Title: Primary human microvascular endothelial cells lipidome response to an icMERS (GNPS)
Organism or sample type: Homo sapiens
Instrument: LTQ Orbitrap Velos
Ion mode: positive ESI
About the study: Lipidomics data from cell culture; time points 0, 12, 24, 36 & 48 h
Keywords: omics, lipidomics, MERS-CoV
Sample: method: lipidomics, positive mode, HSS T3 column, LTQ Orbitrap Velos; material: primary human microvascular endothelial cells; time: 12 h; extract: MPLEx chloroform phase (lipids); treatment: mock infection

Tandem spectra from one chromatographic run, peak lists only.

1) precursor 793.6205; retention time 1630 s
183.986 | 2180; 227.206 | 2954; 250.167 | 2272; 337.153 | 1860; 408.318 | 7898; 463.298 | 2532; 481.293 | 2078; 509.176 | 2297; 605.486 | 3015; 606.638 | 4648; 607.706 | 2834; 608.590 | 10000; 649.471 | 2689; 652.665 | 2018; 663.428 | 2416; 664.474 | 1630; 705.594 | 1756; 714.546 | 2974; 717.568 | 3347; 719.635 | 3332; 730.464 | 1658; 732.016 | 2379; 733.474 | 3390; 734.641 | 2047; 735.688 | 2476; 746.739 | 1749; 749.424 | 1946; 757.871 | 1977; 758.776 | 1755; 759.575 | 1675; 761.662 | 2093; 762.633 | 1864; 775.242 | 5255; 775.910 | 3462; 776.731 | 8439; 777.576 | 4344

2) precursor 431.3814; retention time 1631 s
107.128 | 643; 108.110 | 256; 111.069 | 321; 123.138 | 380; 125.148 | 276; 131.111 | 462; 132.164 | 266; 147.191 | 300; 150.040 | 450; 153.169 | 256; 163.207 | 878; 164.190 | 928; 167.136 | 259; 173.168 | 2859; 174.201 | 1980; 192.210 | 812; 194.184 | 355; 199.184 | 661; 209.199 | 1428; 210.141 | 1272; 212.161 | 761; 227.182 | 1362; 228.179 | 3059; 244.146 | 8491; 245.166 | 10000; 311.332 | 588; 321.170 | 266; 341.399 | 287; 344.063 | 305; 369.388 | 502; 372.333 | 319; 376.320 | 298; 377.252 | 591; 387.101 | 1671; 414.314 | 2534; 415.338 | 8691

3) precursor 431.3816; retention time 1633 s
81.071 | 214; 107.083 | 395; 121.160 | 170; 123.068 | 135; 125.101 | 123; 131.062 | 448; 133.152 | 131; 135.080 | 144; 147.095 | 211; 149.166 | 441; 153.093 | 121; 163.142 | 958; 173.128 | 2798; 181.189 | 405; 191.164 | 759; 193.223 | 341; 198.195 | 609; 208.183 | 376; 209.157 | 1259; 211.109 | 148; 226.168 | 742; 227.138 | 545; 228.195 | 2423; 242.253 | 127; 244.124 | 10000; 245.151 | 163; 272.144 | 177; 273.243 | 137; 312.361 | 260; 340.394 | 182; 373.338 | 136; 375.391 | 178; 385.413 | 238; 386.269 | 425; 413.377 | 660; 431.387 | 580

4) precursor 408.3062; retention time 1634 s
109.138 | 268; 123.163 | 291; 136.130 | 243; 163.194 | 142; 177.204 | 135; 192.214 | 114; 203.187 | 118; 206.198 | 380; 220.157 | 1964; 221.180 | 10000; 222.209 | 2338; 223.165 | 142; 233.169 | 110; 248.215 | 663; 249.167 | 2949; 250.169 | 9946; 251.282 | 118; 263.309 | 127; 265.161 | 205; 266.173 | 6733; 267.140 | 371; 273.301 | 169; 294.305 | 640; 295.218 | 248; 296.225 | 246; 305.333 | 175; 334.307 | 690; 349.411 | 204; 362.361 | 6260; 363.266 | 867; 372.459 | 156; 380.407 | 119; 389.395 | 795; 390.356 | 3115; 391.364 | 670; 406.283 | 4241

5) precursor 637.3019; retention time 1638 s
353.199 | 301; 393.092 | 198; 525.206 | 396; 581.300 | 10000; 582.305 | 396; 619.576 | 167; 629.007 | 1084

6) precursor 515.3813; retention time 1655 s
109.101 | 232; 123.116 | 351; 146.984 | 155; 149.059 | 191; 191.202 | 178; 223.084 | 171; 309.992 | 228; 354.981 | 141; 403.203 | 1006; 403.303 | 406; 441.252 | 3083; 459.264 | 10000; 471.285 | 334; 472.286 | 603; 497.316 | 620

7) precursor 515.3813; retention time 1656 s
259.221 | 112; 270.933 | 125; 308.961 | 173; 385.097 | 199; 389.306 | 161; 393.311 | 113; 403.393 | 1060; 427.350 | 156; 441.374 | 2206; 452.467 | 153; 455.178 | 212; 457.383 | 430; 459.256 | 10000; 460.234 | 145; 470.447 | 199; 472.271 | 350; 473.401 | 115; 479.317 | 238; 480.356 | 216; 483.085 | 166; 496.435 | 230; 497.376 | 3296; 498.357 | 731; 506.462 | 212

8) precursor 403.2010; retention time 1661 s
149.077 | 211; 151.126 | 105; 165.125 | 112; 189.207 | 101; 217.169 | 511; 253.182 | 159; 263.268 | 194; 281.260 | 114; 291.061 | 454; 313.316 | 370; 329.060 | 301; 345.328 | 121; 346.206 | 249; 347.137 | 10000; 348.153 | 398; 357.388 | 228; 367.375 | 232; 384.379 | 537; 385.333 | 2871; 386.230 | 145

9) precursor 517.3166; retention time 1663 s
163.018 | 247; 251.139 | 334; 283.138 | 239; 297.190 | 339; 327.259 | 269; 328.205 | 242; 377.251 | 629; 389.670 | 367; 391.339 | 1180; 395.333 | 345; 402.218 | 290; 404.426 | 593; 405.356 | 552; 415.228 | 458; 419.378 | 324; 428.954 | 247; 441.205 | 480; 443.223 | 303; 444.407 | 239; 457.421 | 779; 458.396 | 421; 459.482 | 1276; 460.474 | 754; 461.293 | 2585; 466.408 | 457; 471.496 | 891; 472.483 | 285; 474.423 | 253; 475.543 | 289; 476.492 | 350; 481.355 | 958; 482.360 | 443; 485.474 | 598; 499.367 | 10000; 500.390 | 2756; 508.359 | 334

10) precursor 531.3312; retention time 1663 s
109.101 | 420; 123.117 | 441; 140.107 | 2559; 149.059 | 384; 149.132 | 241; 179.898 | 222; 242.991 | 212; 250.176 | 827; 250.288 | 221; 265.175 | 1081; 285.759 | 237; 299.351 | 241; 309.159 | 565; 377.257 | 245; 377.301 | 1291; 394.274 | 219; 401.182 | 249; 404.275 | 935; 418.276 | 291; 419.189 | 446; 419.298 | 10000; 441.247 | 369; 443.230 | 242; 446.357 | 850; 453.476 | 217; 473.392 | 991; 475.259 | 3803; 476.532 | 233

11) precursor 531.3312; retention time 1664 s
163.069 | 171; 237.174 | 155; 250.211 | 414; 281.221 | 148; 313.139 | 172; 323.368 | 145; 328.361 | 148; 377.316 | 569; 383.338 | 134; 397.462 | 133; 401.349 | 451; 404.389 | 363; 418.330 | 147; 419.342 | 10000; 431.479 | 330; 441.277 | 349; 443.473 | 306; 446.415 | 1591; 447.464 | 189; 455.495 | 186; 457.431 | 214; 458.413 | 182; 471.419 | 327; 473.430 | 882; 475.267 | 5620; 476.235 | 196; 485.429 | 413; 486.338 | 252; 489.537 | 195; 495.487 | 476; 496.399 | 211; 499.403 | 136; 512.870 | 493; 513.511 | 5010; 514.324 | 839; 516.551 | 246

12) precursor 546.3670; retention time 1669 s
93.980 | 1299; 104.107 | 2848; 133.084 | 2791; 159.034 | 1456; 168.072 | 1602; 173.875 | 1488; 210.184 | 1954; 226.872 | 1573; 252.216 | 1352; 274.950 | 1950; 299.682 | 1455; 391.353 | 10000; 403.199 | 3252; 410.942 | 1745; 459.261 | 2433; 487.274 | 2592

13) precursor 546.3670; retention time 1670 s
125.081 | 313; 137.096 | 369; 165.205 | 338; 167.109 | 321; 177.093 | 467; 203.092 | 306; 225.102 | 306; 255.271 | 335; 285.344 | 329; 311.268 | 290; 345.347 | 296; 347.242 | 337; 351.374 | 563; 391.364 | 2889; 416.213 | 285; 427.315 | 414; 455.307 | 365; 459.335 | 2385; 461.431 | 278; 470.470 | 555; 472.415 | 290; 473.290 | 305; 483.485 | 1003; 486.369 | 876; 487.401 | 1561; 488.431 | 1284; 490.251 | 2013; 501.364 | 1418; 502.442 | 443; 510.529 | 838; 511.403 | 1345; 514.615 | 531; 518.476 | 588; 527.427 | 1090; 528.454 | 7901; 529.384 | 10000

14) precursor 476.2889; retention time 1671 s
123.097 | 120; 137.110 | 103; 151.179 | 155; 261.235 | 423; 291.144 | 746; 303.275 | 106; 329.173 | 147; 333.232 | 225; 346.300 | 126; 363.440 | 338; 364.297 | 121; 385.363 | 304; 403.334 | 282; 413.246 | 143; 417.443 | 371; 418.260 | 247; 419.295 | 488; 420.263 | 1334; 431.458 | 215; 441.160 | 957; 444.328 | 154; 457.489 | 438; 459.351 | 10000; 459.994 | 296

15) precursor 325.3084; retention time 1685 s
95.085 | 2205; 97.100 | 2077; 99.080 | 691; 107.085 | 666; 109.101 | 3807; 111.080 | 376; 111.116 | 1878; 113.096 | 425; 121.100 | 1059; 123.116 | 2654; 125.096 | 1018; 125.132 | 779; 127.111 | 508; 129.091 | 443; 135.080 | 463; 135.116 | 1098; 137.132 | 1528; 139.111 | 804; 149.132 | 2046; 151.148 | 1461; 153.127 | 396; 161.096 | 326; 163.147 | 1103; 165.163 | 574; 167.142 | 401; 177.163 | 665; 179.179 | 338; 181.158 | 367; 191.178 | 832; 197.189 | 410; 205.195 | 482; 249.257 | 445; 267.266 | 281; 289.288 | 1313; 307.298 | 1637; 325.305 | 10000

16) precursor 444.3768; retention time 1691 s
123.037 | 660; 151.173 | 769; 163.208 | 388; 165.087 | 542; 173.188 | 388; 179.172 | 667; 181.108 | 738; 209.257 | 436; 223.240 | 1178; 224.157 | 1866; 237.085 | 639; 238.146 | 740; 257.252 | 1016; 259.294 | 385; 307.309 | 1075; 311.347 | 5694; 318.268 | 2044; 331.210 | 547; 332.357 | 513; 333.155 | 436; 342.337 | 510; 353.412 | 398; 356.343 | 2220; 367.444 | 400; 371.332 | 1155; 381.453 | 950; 386.419 | 963; 387.454 | 994; 388.232 | 3143; 397.341 | 685; 399.330 | 2601; 402.328 | 615; 407.495 | 540; 409.235 | 2063; 426.425 | 10000; 427.421 | 9752

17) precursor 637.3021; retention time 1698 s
337.152 | 178; 353.151 | 159; 393.112 | 622; 413.112 | 119; 449.317 | 197; 469.215 | 194; 502.948 | 257; 525.232 | 445; 579.472 | 199; 581.335 | 10000; 582.386 | 216; 619.572 | 263; 620.541 | 151; 629.037 | 3623

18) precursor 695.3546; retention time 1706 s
100.022 | 394; 102.127 | 10000; 138.998 | 401; 157.147 | 420; 184.073 | 1682; 239.089 | 471; 249.862 | 412; 290.695 | 423; 305.157 | 398; 311.293 | 3911; 312.297 | 3711; 353.930 | 423; 392.242 | 400; 446.078 | 527; 499.482 | 429; 555.321 | 557; 591.346 | 396; 594.420 | 461; 660.668 | 360

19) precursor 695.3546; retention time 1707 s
184.112 | 272; 227.244 | 575; 295.320 | 354; 309.303 | 261; 311.337 | 1105; 312.325 | 1299; 335.308 | 399; 428.434 | 469; 463.328 | 280; 489.190 | 415; 497.367 | 335; 507.339 | 337; 545.426 | 281; 561.195 | 252; 563.448 | 397; 571.383 | 360; 574.826 | 309; 593.173 | 581; 594.548 | 908; 607.891 | 434; 608.578 | 383; 621.599 | 541; 631.617 | 260; 633.373 | 363; 634.424 | 291; 635.615 | 701; 637.547 | 1768; 639.512 | 1688; 649.561 | 536; 650.460 | 255; 659.610 | 559; 660.610 | 467; 663.603 | 359; 667.779 | 258; 677.420 | 5986; 678.483 | 10000

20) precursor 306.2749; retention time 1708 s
110.142 | 552; 123.166 | 1032; 133.159 | 498; 135.171 | 780; 138.123 | 301; 149.192 | 342; 152.138 | 327; 161.196 | 602; 162.181 | 740; 175.147 | 573; 177.124 | 301; 183.207 | 384; 189.193 | 334; 192.246 | 305; 203.196 | 570; 204.218 | 306; 206.257 | 314; 207.126 | 435; 232.166 | 587; 235.211 | 307; 236.288 | 692; 249.175 | 288; 250.108 | 1626; 251.186 | 501; 252.122 | 447; 271.035 | 1208; 288.269 | 10000; 289.257 | 3572

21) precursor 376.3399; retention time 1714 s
110.059 | 3596; 236.200 | 6391; 250.179 | 10000; 265.059 | 955; 293.185 | 1788; 302.186 | 1382; 321.123 | 2682; 358.248 | 950; 358.308 | 1017

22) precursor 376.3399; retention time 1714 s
99.010 | 275; 110.079 | 678; 123.083 | 311; 157.049 | 382; 191.142 | 319; 194.180 | 204; 197.132 | 179; 205.085 | 214; 207.188 | 330; 236.201 | 4289; 237.105 | 246; 247.263 | 190; 250.147 | 10000; 251.275 | 232; 265.251 | 376; 293.277 | 700; 294.250 | 276; 302.270 | 429; 303.188 | 176; 313.181 | 528; 319.241 | 177; 321.069 | 9172; 325.208 | 256; 330.212 | 215; 331.259 | 328; 340.246 | 376; 341.242 | 1029; 345.281 | 293; 348.428 | 319; 358.306 | 3431; 359.243 | 6255; 359.984 | 245

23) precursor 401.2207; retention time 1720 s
95.085 | 80; 109.101 | 87; 149.059 | 125; 216.230 | 91; 289.098 | 1089; 311.293 | 5200; 312.297 | 1489; 345.160 | 6929; 383.328 | 164; 401.222 | 10000

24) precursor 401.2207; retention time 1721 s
123.133 | 163; 137.098 | 116; 149.069 | 468; 175.118 | 125; 181.144 | 240; 187.212 | 164; 195.122 | 316; 205.247 | 159; 217.226 | 121; 219.029 | 250; 229.088 | 236; 233.189 | 409; 235.278 | 122; 247.273 | 145; 255.231 | 158; 257.295 | 159; 271.194 | 119; 279.255 | 197; 289.126 | 243; 301.260 | 360; 311.319 | 8076; 312.324 | 2479; 313.233 | 289; 317.273 | 277; 341.324 | 269; 343.353 | 155; 345.179 | 10000; 346.269 | 1298; 354.404 | 126; 355.340 | 458; 356.383 | 279; 359.336 | 169; 365.349 | 404; 371.301 | 138; 383.412 | 4034; 384.384 | 826

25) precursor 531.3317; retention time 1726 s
250.141 | 2086; 251.195 | 251; 255.218 | 212; 263.220 | 245; 325.240 | 211; 329.147 | 340; 337.377 | 223; 344.245 | 220; 355.143 | 489; 361.430 | 335; 365.402 | 209; 370.033 | 244; 389.290 | 436; 391.470 | 245; 405.384 | 387; 413.440 | 246; 417.318 | 290; 419.317 | 2942; 431.421 | 513; 433.284 | 297; 441.428 | 252; 445.799 | 282; 446.474 | 2739; 449.441 | 235; 456.828 | 480; 457.494 | 584; 471.465 | 799; 473.437 | 2239; 475.269 | 10000; 485.464 | 411; 486.547 | 247; 495.510 | 891; 496.267 | 538; 512.662 | 789; 513.484 | 8374; 514.390 | 1487

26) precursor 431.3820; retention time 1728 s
95.067 | 472; 107.136 | 224; 109.140 | 229; 111.123 | 162; 121.121 | 223; 123.108 | 196; 131.151 | 392; 147.144 | 159; 149.135 | 510; 151.132 | 193; 163.139 | 1233; 173.107 | 2111; 181.172 | 886; 191.155 | 731; 193.201 | 763; 198.143 | 1217; 208.150 | 388; 209.154 | 1200; 211.193 | 524; 226.169 | 1041; 227.183 | 1515; 228.191 | 5347; 229.164 | 281; 242.801 | 237; 244.143 | 10000; 245.183 | 480; 272.219 | 478; 273.278 | 281; 320.911 | 186; 340.285 | 402; 343.008 | 192; 375.161 | 800; 385.010 | 216; 386.264 | 418; 413.278 | 1392; 414.218 | 230

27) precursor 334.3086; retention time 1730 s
123.158 | 545; 137.181 | 480; 149.147 | 328; 166.185 | 234; 170.129 | 559; 178.220 | 195; 179.203 | 271; 189.192 | 144; 194.232 | 187; 196.148 | 485; 204.228 | 147; 210.269 | 901; 212.222 | 603; 221.277 | 205; 222.238 | 477; 236.132 | 388; 238.272 | 815; 240.183 | 181; 254.294 | 264; 278.204 | 1071; 292.320 | 262; 299.322 | 2527; 317.332 | 10000; 318.044 | 274

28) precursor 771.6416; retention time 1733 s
181.186 | 1098; 195.115 | 1020; 209.199 | 850; 228.134 | 2031; 243.997 | 1379; 283.259 | 934; 284.328 | 744; 311.329 | 1539; 364.319 | 740; 409.347 | 1125; 418.241 | 1078; 433.321 | 1522; 459.189 | 2300; 473.260 | 6577; 474.330 | 10000; 487.406 | 844; 577.482 | 1241; 599.524 | 1340; 635.499 | 759; 655.520 | 1225; 659.688 | 1973; 671.555 | 1035; 673.579 | 2137; 674.680 | 919; 677.637 | 1069; 695.822 | 848; 708.494 | 1958; 711.669 | 1909; 712.658 | 988; 735.525 | 991; 736.737 | 1382; 752.372 | 970; 753.559 | 5596; 754.658 | 4302; 759.878 | 1940; 762.802 | 1257

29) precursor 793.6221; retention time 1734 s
227.260 | 925; 250.190 | 1233; 255.192 | 908; 266.088 | 1686; 362.361 | 2041; 407.761 | 1780; 408.396 | 10000; 424.436 | 993; 447.772 | 1282; 510.261 | 848; 532.396 | 846; 547.679 | 1359; 553.153 | 964; 606.665 | 1709; 607.906 | 1278; 608.708 | 4861; 619.509 | 1067; 635.444 | 1086; 663.665 | 911; 689.733 | 942; 699.822 | 1915; 717.573 | 1093; 721.906 | 1061; 731.231 | 1431; 732.918 | 1266; 733.827 | 1643; 735.602 | 1516; 754.480 | 880; 757.866 | 1394; 758.669 | 1246; 767.678 | 1130; 772.327 | 900; 773.200 | 909; 775.558 | 1631; 776.611 | 3174; 785.417 | 1847

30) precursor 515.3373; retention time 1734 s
123.080 | 226; 124.120 | 173; 137.094 | 170; 150.951 | 148; 163.077 | 163; 205.262 | 157; 225.208 | 146; 227.026 | 149; 256.984 | 150; 347.138 | 2329; 385.190 | 592; 402.297 | 428; 403.202 | 9331; 410.109 | 175; 441.253 | 2800; 446.414 | 158; 451.657 | 165; 459.264 | 10000

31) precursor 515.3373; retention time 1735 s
402.385 | 229; 403.259 | 554; 441.386 | 1080; 451.412 | 138; 452.414 | 179; 455.535 | 101; 457.485 | 161; 459.273 | 10000; 460.366 | 137; 469.462 | 120; 479.416 | 158; 497.430 | 1565; 498.337 | 458

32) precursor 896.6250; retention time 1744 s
99.043 | 192; 111.043 | 244; 133.085 | 130; 155.070 | 224; 171.137 | 1478; 199.168 | 9766; 227.200 | 10000; 255.231 | 1573

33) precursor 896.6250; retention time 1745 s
199.143 | 5688; 227.172 | 10000; 227.862 | 329; 243.219 | 231; 255.207 | 1874; 271.251 | 128; 287.240 | 176; 331.377 | 305; 359.337 | 173; 377.333 | 117; 441.252 | 128; 459.427 | 338; 487.414 | 333; 503.418 | 191; 515.357 | 206; 531.534 | 112; 635.560 | 154; 636.588 | 167; 637.630 | 140; 681.640 | 108; 711.791 | 213; 809.693 | 202; 878.244 | 212; 879.574 | 3728; 880.231 | 110

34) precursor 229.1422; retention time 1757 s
117.150 | 1571; 137.112 | 1307; 141.096 | 551; 145.104 | 2732; 152.175 | 1559; 155.087 | 4448; 161.063 | 2449; 169.131 | 2810; 171.110 | 940; 171.864 | 1017; 173.191 | 5005; 176.030 | 10000; 183.084 | 2520; 186.132 | 761; 187.235 | 2900; 193.125 | 2102; 195.158 | 2458; 201.222 | 3789; 222.009 | 1039

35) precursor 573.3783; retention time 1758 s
177.197 | 455; 215.192 | 523; 286.154 | 879; 287.285 | 608; 291.259 | 477; 300.133 | 450; 347.328 | 431; 378.915 | 728; 419.490 | 721; 424.283 | 542; 426.418 | 514; 429.700 | 413; 443.298 | 621; 461.356 | 2811; 474.383 | 461; 485.281 | 789; 493.735 | 452; 497.485 | 587; 499.357 | 406; 501.401 | 696; 509.442 | 649; 510.471 | 556; 513.461 | 1162; 515.400 | 1726; 516.527 | 751; 517.329 | 438; 527.360 | 1312; 528.479 | 958; 531.334 | 467; 537.438 | 855; 545.494 | 514; 554.496 | 1759; 555.473 | 7898; 556.522 | 2161; 564.287 | 10000; 565.191 | 2644

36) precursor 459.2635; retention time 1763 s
149.060 | 109; 197.035 | 139; 291.077 | 671; 347.139 | 4634; 402.225 | 816; 403.199 | 10000; 459.260 | 1243

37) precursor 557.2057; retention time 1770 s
123.088 | 153; 183.174 | 1508; 213.139 | 173; 295.185 | 202; 311.188 | 216; 323.266 | 222; 340.111 | 1231; 370.347 | 197; 396.181 | 272; 422.976 | 194; 425.286 | 208; 427.264 | 292; 434.437 | 174; 435.425 | 241; 441.455 | 173; 443.394 | 225; 445.369 | 428; 455.453 | 193; 473.371 | 359; 475.539 | 193; 483.418 | 188; 497.416 | 814; 499.421 | 867; 500.411 | 452; 501.478 | 1472; 510.261 | 165; 511.354 | 483; 512.616 | 229; 513.600 | 193; 521.525 | 608; 522.358 | 273; 538.390 | 1456; 539.562 | 5781; 540.279 | 10000; 541.194 | 169; 549.028 | 1349

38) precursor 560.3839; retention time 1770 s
171.137 | 165; 227.200 | 1178; 228.203 | 247; 309.277 | 875; 347.139 | 791; 403.201 | 9395; 417.220 | 123; 421.399 | 369; 441.248 | 173; 448.410 | 331; 459.264 | 10000; 515.325 | 3540; 560.392 | 143

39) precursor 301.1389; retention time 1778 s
245.078 | 86; 301.139 | 10000

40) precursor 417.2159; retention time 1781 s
123.161 | 103; 132.150 | 187; 149.096 | 115; 211.233 | 159; 277.282 | 126; 286.352 | 104; 291.352 | 108; 295.366 | 175; 305.174 | 534; 319.118 | 635; 361.191 | 10000; 362.261 | 251; 363.197 | 1377; 371.318 | 108; 375.191 | 1004; 398.658 | 128; 399.399 | 1163; 400.401 | 217
